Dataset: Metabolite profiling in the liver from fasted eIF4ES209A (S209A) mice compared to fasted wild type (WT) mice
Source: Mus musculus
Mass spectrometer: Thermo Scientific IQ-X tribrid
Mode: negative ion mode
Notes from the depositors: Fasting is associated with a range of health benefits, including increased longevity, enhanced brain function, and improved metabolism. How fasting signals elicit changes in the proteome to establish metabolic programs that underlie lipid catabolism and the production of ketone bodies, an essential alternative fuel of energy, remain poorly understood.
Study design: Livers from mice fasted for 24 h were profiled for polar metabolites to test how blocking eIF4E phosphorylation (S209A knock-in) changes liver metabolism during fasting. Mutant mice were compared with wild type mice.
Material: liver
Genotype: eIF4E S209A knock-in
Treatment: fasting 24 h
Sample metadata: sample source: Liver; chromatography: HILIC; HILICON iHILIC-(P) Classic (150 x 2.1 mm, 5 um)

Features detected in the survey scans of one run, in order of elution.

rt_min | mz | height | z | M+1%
1.48 | 345.207 | 2.3e5 | - | -
1.48 | 301.217 | 2.0e5 | - | -
1.48 | 321.174 | 2.0e5 | - | -
1.48 | 736.492 | 1.8e5 | - | -
1.48 | 96.960 | 1.8e5 | - | -
1.48 | 401.218 | 1.7e5 | - | -
1.48 | 128.035 | 1.6e5 | - | -
1.48 | 165.019 | 1.6e5 | - | -
1.48 | 121.030 | 1.6e5 | - | -
1.48 | 302.125 | 1.4e5 | - | -
1.48 | 243.142 | 1.4e5 | - | -
1.48 | 786.507 | 1.3e5 | 1 | 41
1.48 | 483.312 | 1.3e5 | - | -
1.48 | 278.145 | 1.2e5 | - | -
1.48 | 285.153 | 1.2e5 | - | -
1.48 | 215.129 | 1.1e5 | - | -
1.48 | 371.244 | 1.1e5 | - | -
1.48 | 243.160 | 1.0e5 | - | -
1.48 | 75.009 | 9.5e4 | - | -
1.48 | 115.004 | 9.2e4 | - | -
1.48 | 499.364 | 9.2e4 | - | -
1.48 | 334.226 | 9.1e4 | - | -
1.48 | 229.145 | 9.0e4 | - | -
1.50 | 94.981 | 2.4e5 | - | -
1.50 | 236.134 | 2.3e5 | - | -
1.50 | 313.202 | 2.3e5 | - | -
1.50 | 185.082 | 2.2e5 | - | -
1.50 | 239.165 | 2.2e5 | - | -
1.50 | 74.991 | 2.1e5 | - | -
1.50 | 359.187 | 2.0e5 | - | -
1.50 | 327.218 | 2.0e5 | - | -
1.50 | 241.217 | 1.7e5 | - | -
1.50 | 156.116 | 1.6e5 | - | -
1.50 | 342.205 | 1.6e5 | 2 | 38
1.50 | 387.239 | 1.6e5 | - | -
1.50 | 258.117 | 1.5e5 | - | -
1.50 | 155.071 | 1.4e5 | - | -
1.50 | 686.331 | 1.4e5 | - | -
1.50 | 265.626 | 1.4e5 | - | -
1.50 | 251.202 | 1.4e5 | - | -
